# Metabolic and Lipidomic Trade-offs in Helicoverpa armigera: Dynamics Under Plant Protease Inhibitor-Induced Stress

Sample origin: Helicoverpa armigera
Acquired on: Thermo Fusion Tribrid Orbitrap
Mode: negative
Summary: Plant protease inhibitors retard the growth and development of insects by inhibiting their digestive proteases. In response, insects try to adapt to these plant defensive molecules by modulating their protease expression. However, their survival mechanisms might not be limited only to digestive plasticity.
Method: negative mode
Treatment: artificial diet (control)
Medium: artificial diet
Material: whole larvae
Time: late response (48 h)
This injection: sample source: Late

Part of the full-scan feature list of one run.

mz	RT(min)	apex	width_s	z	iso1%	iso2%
283.156	0.81	1.5e4	13	-	-	-
383.209	0.81	1.5e4	11	-	-	-
338.197	0.81	1.4e4	13	-	-	-
495.262	0.81	1.3e4	11	-	-	-
387.204	0.81	1.3e4	9	-	-	-
449.277	0.84	9.3e4	16	1	22	-
497.277	0.84	8.1e4	9	1	22	-
494.314	0.84	6.0e4	11	1	40	-
408.253	0.84	5.3e4	9	-	-	-
447.261	0.84	5.3e4	13	-	-	-
269.140	0.84	5.1e4	14	-	-	-
318.172	0.84	5.0e4	9	1	32	-
403.167	0.84	5.0e4	9	-	-	-
411.180	0.84	4.8e4	18	-	-	-
497.158	0.84	4.6e4	13	-	-	-
331.213	0.84	3.9e4	9	-	-	-
297.171	0.84	3.4e4	18	-	-	-
721.433	0.84	3.2e4	11	-	-	-
229.145	0.84	3.2e4	9	-	-	-
329.214	0.84	3.1e4	11	-	-	-
403.235	0.84	3.0e4	18	-	-	-
457.222	0.84	2.7e4	9	-	-	-
461.314	0.84	2.7e4	7	-	-	-
415.235	0.84	2.6e4	14	-	-	-
446.278	0.84	2.1e4	13	-	-	-
502.340	0.84	2.1e4	7	-	-	-
461.277	0.84	1.9e4	13	-	-	-
289.182	0.84	1.9e4	18	-	-	-
282.135	0.84	1.9e4	7	-	-	-
427.235	0.84	1.8e4	14	-	-	-
460.275	0.84	1.8e4	9	-	-	-
503.243	0.84	1.7e4	22	-	-	-
473.241	0.84	1.7e4	18	-	-	-
329.210	0.84	1.5e4	13	-	-	-
361.180	0.84	1.4e4	18	-	-	-
519.283	0.84	1.4e4	11	-	-	-
321.173	0.84	1.3e4	11	-	-	-
396.277	0.84	1.3e4	7	-	-	-
443.228	0.87	9.3e4	11	1	17	-
559.387	0.87	9.0e4	9	1	31	-
397.272	0.87	8.6e4	11	1	20	-
447.136	0.87	7.1e4	24	-	-	-
508.330	0.87	7.1e4	11	1	29	-
388.217	0.87	6.6e4	9	-	-	-
598.338	0.87	6.4e4	11	1	32	-
603.414	0.87	6.1e4	9	1	30	-
356.245	0.87	5.8e4	9	-	-	-
530.372	0.87	5.3e4	9	-	-	-
510.285	0.87	5.1e4	14	1	26	-
330.225	0.87	5.0e4	14	-	-	-
522.260	0.87	4.7e4	14	-	-	-
631.445	0.87	3.7e4	11	-	-	-
702.519	0.87	3.7e4	9	-	-	-
266.141	0.87	3.7e4	11	-	-	-
327.468	0.87	3.6e4	13	-	-	-
331.016	0.87	3.3e4	11	-	-	-
458.277	0.87	3.1e4	16	-	-	-
373.224	0.87	3.1e4	20	-	-	-
477.251	0.87	2.9e4	16	-	-	-
437.267	0.87	2.9e4	20	-	-	-
605.430	0.87	2.7e4	7	-	-	-
733.514	0.87	2.7e4	9	-	-	-
629.430	0.87	2.3e4	7	-	-	-
419.266	0.87	2.3e4	14	-	-	-
509.298	0.87	2.1e4	9	-	-	-
317.234	0.87	1.9e4	14	-	-	-
387.240	0.87	1.9e4	16	-	-	-
409.272	0.87	1.8e4	9	-	-	-
381.206	0.87	1.7e4	9	-	-	-
458.314	0.87	1.7e4	7	-	-	-
596.263	0.87	1.6e4	11	-	-	-
428.267	0.87	1.6e4	11	-	-	-
531.356	0.87	1.5e4	7	-	-	-
532.261	0.87	1.5e4	7	-	-	-
465.272	0.87	1.5e4	14	-	-	-
349.179	0.87	1.4e4	13	-	-	-
459.262	0.87	1.3e4	29	-	-	-
569.335	0.87	9.5e3	16	-	-	-
415.211	0.90	8.4e4	13	1	19	-
329.220	0.90	7.5e4	18	-	-	-
673.456	0.90	7.4e4	11	1	42	-
542.372	0.90	7.0e4	9	-	-	-
699.449	0.90	7.0e4	9	1	72	24
401.255	0.90	5.6e4	18	1	27	-
329.216	0.90	4.9e4	11	-	-	-
367.226	0.90	4.3e4	13	-	-	-
677.489	0.90	3.8e4	7	-	-	-
695.417	0.90	3.7e4	9	1	37	-
671.440	0.90	3.0e4	11	-	-	-
369.229	0.90	3.0e4	20	-	-	-
463.292	0.90	2.9e4	18	-	-	-
269.176	0.90	2.8e4	13	-	-	-
363.195	0.90	2.8e4	18	-	-	-
517.296	0.90	2.3e4	7	-	-	-
477.272	0.90	2.1e4	16	-	-	-
565.145	0.90	2.0e4	14	-	-	-
548.265	0.90	1.9e4	7	-	-	-
411.240	0.90	1.8e4	16	-	-	-
488.325	0.90	1.8e4	9	-	-	-
404.212	0.90	1.7e4	9	-	-	-
557.372	0.90	1.7e4	13	-	-	-
633.462	0.90	1.6e4	7	-	-	-
369.223	0.90	1.6e4	7	-	-	-
457.147	0.90	1.2e4	9	-	-	-
683.475	0.93	8.8e4	11	1	41	-
399.237	0.93	8.0e4	20	1	23	-
663.508	0.93	6.6e4	7	1	48	-
357.229	0.93	5.7e4	31	1	25	-
544.387	0.93	5.7e4	9	-	-	-
585.403	0.93	5.0e4	9	1	33	-
414.251	0.93	4.8e4	23	-	-	-
311.188	0.93	4.3e4	14	-	-	-
486.320	0.93	4.2e4	13	-	-	-
645.461	0.93	3.8e4	9	-	-	-
589.435	0.93	3.6e4	7	-	-	-
353.197	0.93	3.1e4	22	-	-	-
985.505	0.93	3.0e4	11	-	-	-
362.173	0.93	2.4e4	9	-	-	-
609.401	0.93	2.2e4	11	-	-	-
435.261	0.93	2.2e4	13	-	-	-
805.535	0.93	2.1e4	7	-	-	-
561.403	0.93	2.0e4	13	-	-	-
765.420	0.93	2.0e4	9	-	-	-
483.199	0.93	1.7e4	14	-	-	-
529.340	0.93	1.6e4	13	-	-	-
442.318	0.93	1.4e4	13	-	-	-
309.132	0.93	1.4e4	20	-	-	-
451.292	0.93	1.1e4	7	-	-	-
449.256	0.96	9.3e4	14	1	30	-
355.213	0.96	9.2e4	14	1	20	-
506.286	0.96	6.2e4	16	1	18	-
489.218	0.96	5.9e4	13	1	25	-
490.259	0.96	5.4e4	18	1	25	-
429.160	0.96	5.2e4	13	-	-	-
679.443	0.96	4.4e4	13	1	42	-
441.262	0.96	4.3e4	14	1	45	-
392.230	0.96	4.2e4	14	-	-	-
329.256	0.96	2.1e4	13	-	-	-
623.418	0.96	2.0e4	18	-	-	-
284.187	0.96	1.9e4	9	-	-	-
453.263	0.96	1.8e4	11	-	-	-
590.248	0.96	1.6e4	13	-	-	-
349.202	0.96	1.6e4	22	-	-	-
447.167	0.96	1.5e4	9	-	-	-
341.137	0.96	1.3e4	11	-	-	-
491.233	0.96	1.2e4	11	-	-	-
452.278	0.96	1.1e4	14	-	-	-
407.221	0.99	8.5e4	13	1	29	-
639.450	0.99	7.4e4	11	1	40	-
481.183	0.99	5.8e4	20	1	23	-
457.246	0.99	4.4e4	11	-	-	-
521.298	0.99	4.3e4	14	1	25	-
471.261	0.99	4.1e4	23	-	-	-
611.286	0.99	4.1e4	11	-	-	-
643.482	0.99	3.9e4	13	1	49	-
452.303	0.99	3.8e4	9	-	-	-
686.524	0.99	3.6e4	11	1	38	-
684.508	0.99	3.6e4	11	1	41	-
653.429	0.99	2.9e4	36	-	-	-
283.062	0.99	2.6e4	9	-	-	-
387.193	0.99	2.6e4	20	-	-	-
583.387	0.99	2.5e4	13	-	-	-
555.355	0.99	2.4e4	20	1	42	-
483.298	0.99	2.4e4	16	-	-	-
270.172	0.99	2.0e4	18	-	-	-
395.256	0.99	1.8e4	23	-	-	-
741.482	0.99	1.7e4	7	-	-	-
327.209	0.99	1.6e4	20	-	-	-
569.408	0.99	1.6e4	11	-	-	-
508.302	0.99	1.6e4	14	-	-	-
527.324	0.99	1.6e4	22	-	-	-
365.198	0.99	1.5e4	16	-	-	-
661.432	0.99	1.5e4	9	-	-	-
677.427	0.99	1.4e4	9	-	-	-
427.211	0.99	1.3e4	11	-	-	-
580.289	0.99	1.3e4	13	-	-	-
679.422	0.99	1.1e4	7	-	-	-
465.209	1.02	4.6e4	16	-	-	-
514.249	1.02	4.4e4	11	-	-	-
281.176	1.02	4.3e4	18	-	-	-
390.242	1.02	3.6e4	13	-	-	-
663.448	1.02	3.6e4	13	1	44	-
325.146	1.02	3.4e4	9	-	-	-
481.282	1.02	2.4e4	16	-	-	-
515.360	1.02	2.4e4	9	-	-	-
549.171	1.02	2.3e4	18	-	-	-
311.211	1.02	2.2e4	25	-	-	-
355.249	1.02	2.0e4	36	-	-	-
515.324	1.02	1.8e4	16	-	-	-
428.152	1.02	1.8e4	16	-	-	-
444.298	1.02	1.8e4	22	-	-	-
682.491	1.02	1.5e4	9	-	-	-
275.166	1.02	1.5e4	7	-	-	-
615.450	1.02	1.4e4	9	-	-	-
417.262	1.02	1.4e4	7	-	-	-
427.271	1.02	1.4e4	21	-	-	-
459.192	1.02	1.3e4	20	-	-	-
525.308	1.02	1.1e4	18	-	-	-
499.328	1.05	8.0e4	16	1	30	-
343.249	1.05	7.9e4	13	1	19	-
